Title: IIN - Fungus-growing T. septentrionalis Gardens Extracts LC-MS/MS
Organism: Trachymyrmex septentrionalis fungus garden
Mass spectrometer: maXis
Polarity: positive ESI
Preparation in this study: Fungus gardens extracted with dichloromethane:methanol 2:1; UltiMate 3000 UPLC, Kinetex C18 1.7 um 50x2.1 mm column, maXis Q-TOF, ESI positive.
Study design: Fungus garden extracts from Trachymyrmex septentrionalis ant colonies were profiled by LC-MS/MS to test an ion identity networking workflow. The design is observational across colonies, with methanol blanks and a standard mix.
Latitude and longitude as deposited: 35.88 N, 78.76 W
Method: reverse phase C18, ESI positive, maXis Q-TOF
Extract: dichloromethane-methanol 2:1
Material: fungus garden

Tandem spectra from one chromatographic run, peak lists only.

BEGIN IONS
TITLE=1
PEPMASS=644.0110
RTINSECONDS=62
162.182 5
168.062 15
368.958 11
370.994 7
374.980 11
415.190 17
469.790 9
492.474 14
504.832 7
514.002 9
524.820 10
553.979 8
593.022 13
597.858 7
599.976 15
602.032 45
603.039 13
617.954 10
619.989 14
620.972 10
644.016 100
END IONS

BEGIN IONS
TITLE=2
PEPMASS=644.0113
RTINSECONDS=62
249.024 9
263.010 8
272.041 8
286.987 7
287.996 4
331.936 7
337.054 11
374.030 8
400.451 9
420.764 6
477.974 6
530.855 5
540.010 9
577.967 15
582.007 9
582.175 4
602.029 21
617.954 7
619.950 7
640.000 6
644.016 100
END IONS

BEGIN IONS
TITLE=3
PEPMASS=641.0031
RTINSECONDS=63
181.020 19
300.127 14
379.922 11
474.188 24
489.976 16
498.818 10
534.707 12
539.984 17
540.010 21
558.008 14
562.028 12
582.026 22
583.077 14
602.014 100
602.102 23
602.991 20
604.314 9
629.478 10
640.998 78
END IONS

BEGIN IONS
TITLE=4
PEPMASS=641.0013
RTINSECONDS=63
189.138 21
290.949 28
294.991 47
305.047 29
309.981 60
342.932 25
347.138 29
358.022 13
389.824 40
393.989 39
413.919 20
436.058 47
437.998 38
463.215 40
465.212 29
477.975 37
522.018 45
538.813 30
539.933 32
548.091 41
575.129 36
581.205 40
602.013 100
603.019 28
603.054 30
604.805 19
606.789 17
END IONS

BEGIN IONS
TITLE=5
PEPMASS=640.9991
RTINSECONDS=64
244.116 14
289.056 10
405.107 10
412.990 14
434.977 8
502.006 17
510.303 11
563.002 8
582.018 16
601.939 9
601.969 14
602.021 100
602.471 9
602.997 15
604.011 17
617.855 10
621.987 11
631.004 12
640.993 16
END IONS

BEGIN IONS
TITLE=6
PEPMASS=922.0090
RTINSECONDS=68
257.043 16
290.083 8
299.190 14
301.076 12
301.131 18
382.978 13
508.978 10
538.067 15
544.189 10
560.941 8
584.102 8
595.918 14
622.032 19
644.027 11
676.153 5
681.974 12
695.947 12
705.956 5
711.030 12
723.989 11
743.269 10
756.754 11
789.965 13
790.002 7
793.872 6
811.902 7
922.006 100
END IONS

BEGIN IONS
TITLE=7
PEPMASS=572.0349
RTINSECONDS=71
133.031 18
157.099 18
190.917 21
210.926 15
218.926 17
218.996 19
220.004 16
220.986 20
224.064 23
259.943 17
261.043 16
266.945 28
281.962 15
290.881 17
297.063 18
322.031 20
322.959 19
323.990 17
345.965 33
347.972 15
363.988 22
383.403 17
385.852 16
400.932 18
411.505 18
413.975 22
426.005 23
429.989 16
447.890 19
457.980 15
488.141 17
490.038 28
491.028 33
495.089 18
540.007 31
572.030 100
END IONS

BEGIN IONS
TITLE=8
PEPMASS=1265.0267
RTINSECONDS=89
166.049 13
208.794 15
240.965 11
254.826 14
466.861 8
508.857 13
523.899 10
526.638 8
534.942 6
561.852 10
562.333 11
569.812 16
589.179 14
603.047 20
643.017 12
644.007 100
644.091 10
645.019 15
646.025 12
648.921 14
881.119 9
882.387 14
898.432 8
911.190 10
914.232 8
973.861 20
977.930 7
1050.550 8
1067.198 18
1095.935 5
1108.591 7
1194.885 8
END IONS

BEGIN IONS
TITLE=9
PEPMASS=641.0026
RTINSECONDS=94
250.909 19
280.129 22
305.089 23
316.786 8
398.957 26
436.001 26
533.117 14
540.987 19
556.705 11
557.973 14
562.004 12
582.020 22
602.016 100
603.001 12
617.166 15
639.340 7
END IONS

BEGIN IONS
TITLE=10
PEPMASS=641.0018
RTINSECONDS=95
216.259 7
283.119 13
288.925 18
322.913 12
353.860 7
418.965 9
423.096 13
425.294 18
494.093 12
522.129 9
538.025 9
539.053 9
549.230 8
562.011 5
601.956 8
602.024 100
602.068 40
603.025 26
603.189 6
621.256 11
639.089 9
639.355 8
END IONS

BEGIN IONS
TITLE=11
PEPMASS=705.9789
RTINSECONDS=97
192.845 6
317.822 6
322.901 8
355.977 6
380.910 7
412.971 10
453.930 8
455.863 4
455.970 14
460.891 6
466.223 10
517.981 11
539.658 10
554.575 15
559.872 6
559.956 6
575.964 9
581.963 9
582.029 30
583.000 5
601.874 8
601.937 6
602.025 33
603.014 10
608.909 6
618.982 9
622.025 18
622.174 7
644.012 100
645.986 9
661.090 4
677.958 6
685.983 8
686.978 6
703.976 6
705.983 47
END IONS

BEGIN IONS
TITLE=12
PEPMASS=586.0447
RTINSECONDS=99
185.949 9
210.070 11
265.954 7
267.935 10
269.931 9
274.939 10
284.850 9
314.945 11
316.937 10
317.184 6
329.961 7
331.948 10
362.979 6
390.963 9
391.045 12
392.984 9
393.125 8
393.965 9
396.949 6
413.989 8
433.982 9
455.976 6
456.995 11
475.978 5
476.041 11
493.988 7
496.001 4
557.961 8
558.022 100
559.000 9
559.027 10
END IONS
